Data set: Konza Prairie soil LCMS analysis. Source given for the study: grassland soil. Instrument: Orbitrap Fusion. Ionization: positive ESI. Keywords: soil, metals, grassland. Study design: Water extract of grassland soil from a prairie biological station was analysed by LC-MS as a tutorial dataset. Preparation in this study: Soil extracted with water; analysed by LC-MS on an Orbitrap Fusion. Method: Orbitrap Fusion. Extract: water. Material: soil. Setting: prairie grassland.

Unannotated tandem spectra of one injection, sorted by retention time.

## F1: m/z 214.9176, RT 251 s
54.983; 6 | 73.903; 16 | 80.907; 7 | 95.092; 12 | 102.888; 25 | 123.007; 6 | 141.070; 6 | 149.063; 8 | 158.834; 100 | 168.027; 10

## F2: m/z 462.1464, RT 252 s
72.898; 9 | 90.899; 17 | 149.108; 20 | 166.862; 11 | 224.960; 10 | 299.897; 7 | 317.978; 8 | 324.900; 8 | 341.051; 49 | 358.883; 100

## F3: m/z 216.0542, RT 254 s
84.919; 100 | 94.912; 39 | 98.007; 48 | 121.065; 37 | 135.017; 35 | 141.905; 62 | 156.044; 49 | 167.996; 92 | 184.048; 63 | 205.928; 36

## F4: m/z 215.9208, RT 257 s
97.990; 52 | 102.894; 27 | 134.985; 27 | 140.070; 23 | 142.000; 42 | 156.087; 42 | 158.127; 25 | 163.026; 25 | 167.968; 100 | 183.947; 28

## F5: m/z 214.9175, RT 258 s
73.958; 11 | 95.037; 20 | 98.953; 8 | 120.861; 12 | 131.005; 8 | 141.038; 10 | 158.812; 81 | 176.847; 100 | 180.079; 9 | 194.976; 14

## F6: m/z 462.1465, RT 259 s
72.903; 9 | 91.001; 14 | 148.936; 16 | 167.010; 10 | 224.992; 9 | 299.970; 4 | 317.893; 5 | 324.856; 9 | 340.910; 49 | 358.845; 100

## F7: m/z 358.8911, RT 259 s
186.863; 54 | 204.893; 37 | 206.999; 37 | 214.870; 49 | 232.941; 59 | 246.865; 100 | 272.768; 69 | 290.720; 78 | 313.073; 88 | 340.963; 74

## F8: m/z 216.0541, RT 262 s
84.985; 100 | 97.997; 32 | 107.123; 35 | 109.119; 28 | 142.011; 31 | 159.864; 33 | 168.055; 55 | 171.108; 50 | 181.104; 32 | 189.010; 28

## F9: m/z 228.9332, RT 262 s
59.996; 6 | 95.026; 6 | 113.925; 6 | 124.007; 7 | 141.992; 100 | 160.812; 6 | 164.881; 8 | 173.030; 5 | 178.873; 5 | 183.212; 6

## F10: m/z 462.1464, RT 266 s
90.944; 11 | 148.917; 13 | 166.905; 9 | 225.005; 10 | 302.917; 6 | 325.012; 8 | 341.000; 45 | 342.867; 5 | 358.833; 100 | 429.186; 4

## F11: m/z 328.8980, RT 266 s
98.932; 100 | 186.791; 20 | 215.046; 34 | 234.849; 18 | 237.012; 20 | 240.034; 16 | 240.973; 16 | 249.041; 15 | 261.135; 18 | 282.994; 17

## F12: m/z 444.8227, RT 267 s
85.069; 20 | 149.013; 19 | 224.950; 17 | 286.989; 100 | 288.789; 57 | 304.862; 38 | 313.009; 18 | 315.148; 18 | 329.002; 33 | 359.107; 60

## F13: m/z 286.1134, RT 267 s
68.959; 22 | 72.997; 7 | 86.974; 9 | 90.939; 20 | 96.937; 13 | 98.918; 10 | 108.929; 13 | 126.917; 100 | 144.905; 63 | 162.940; 38

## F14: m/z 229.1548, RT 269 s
57.898; 3 | 59.939; 10 | 69.943; 31 | 114.004; 9 | 115.968; 2 | 118.951; 2 | 124.020; 11 | 141.914; 100 | 170.002; 3 | 178.972; 2

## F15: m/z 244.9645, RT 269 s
84.987; 47 | 97.109; 27 | 172.936; 42 | 176.811; 52 | 187.952; 26 | 199.067; 38 | 200.912; 43 | 216.863; 48 | 218.910; 100 | 227.217; 67

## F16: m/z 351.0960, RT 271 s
116.877; 17 | 142.917; 24 | 160.968; 29 | 176.957; 24 | 178.797; 62 | 187.009; 19 | 202.885; 100 | 204.869; 32 | 220.831; 25 | 246.922; 16

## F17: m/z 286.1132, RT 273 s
72.907; 7 | 84.955; 100 | 87.063; 5 | 90.984; 13 | 96.953; 9 | 108.890; 8 | 126.906; 60 | 144.911; 32 | 163.019; 17 | 172.796; 5

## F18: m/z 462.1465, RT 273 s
72.983; 8 | 90.974; 13 | 148.849; 15 | 166.868; 12 | 222.983; 5 | 225.012; 9 | 302.881; 7 | 324.887; 8 | 341.021; 44 | 358.891; 100

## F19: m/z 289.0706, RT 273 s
74.002; 26 | 100.017; 9 | 143.891; 20 | 173.919; 27 | 202.081; 11 | 216.861; 12 | 224.926; 40 | 228.882; 10 | 242.956; 100 | 256.784; 20

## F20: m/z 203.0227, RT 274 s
59.949; 52 | 90.908; 100 | 98.960; 27 | 114.966; 27 | 157.016; 83 | 170.064; 57 | 170.795; 98 | 174.951; 35 | 184.998; 58 | 188.877; 81

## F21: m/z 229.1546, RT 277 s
59.927; 9 | 69.974; 23 | 109.092; 3 | 114.000; 7 | 124.023; 11 | 142.000; 100 | 148.980; 3 | 170.089; 3 | 172.977; 3 | 198.088; 4

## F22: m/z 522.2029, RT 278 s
90.986; 10 | 108.986; 18 | 144.996; 75 | 162.894; 100 | 173.022; 13 | 181.008; 14 | 326.680; 9 | 401.144; 10 | 406.865; 16 | 418.895; 8

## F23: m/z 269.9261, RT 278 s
146.910; 27 | 159.882; 28 | 161.936; 34 | 172.175; 23 | 176.834; 25 | 189.984; 100 | 190.927; 24 | 205.993; 79 | 208.079; 49 | 209.961; 24

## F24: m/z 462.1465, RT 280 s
72.907; 8 | 90.922; 10 | 149.045; 20 | 166.993; 11 | 224.970; 9 | 324.944; 8 | 340.970; 49 | 341.872; 5 | 342.928; 5 | 358.848; 100

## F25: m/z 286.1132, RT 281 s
69.024; 15 | 85.014; 100 | 126.978; 69 | 145.009; 38 | 162.931; 16 | 172.927; 18 | 190.973; 12 | 205.802; 49 | 223.785; 15 | 258.938; 13

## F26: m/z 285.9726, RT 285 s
84.911; 100 | 127.139; 66 | 145.004; 34 | 161.970; 19 | 163.004; 24 | 172.893; 23 | 190.947; 19 | 205.990; 51 | 224.003; 20 | 240.919; 29

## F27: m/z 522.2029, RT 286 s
84.989; 53 | 109.053; 19 | 127.046; 31 | 145.029; 89 | 162.926; 100 | 172.916; 21 | 181.103; 16 | 302.996; 32 | 400.949; 22 | 406.833; 30

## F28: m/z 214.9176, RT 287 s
73.993; 19 | 81.088; 24 | 84.892; 44 | 103.061; 100 | 121.002; 58 | 158.874; 49 | 176.875; 43 | 190.853; 22 | 197.999; 25 | 201.006; 20

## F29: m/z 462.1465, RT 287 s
90.953; 14 | 148.931; 22 | 166.797; 9 | 224.924; 11 | 324.922; 8 | 340.966; 55 | 342.949; 5 | 358.892; 100 | 359.676; 8 | 429.090; 5

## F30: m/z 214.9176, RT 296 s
74.021; 28 | 83.061; 28 | 84.906; 85 | 95.026; 29 | 120.869; 51 | 158.868; 100 | 172.862; 26 | 174.046; 34 | 176.835; 97 | 180.074; 31
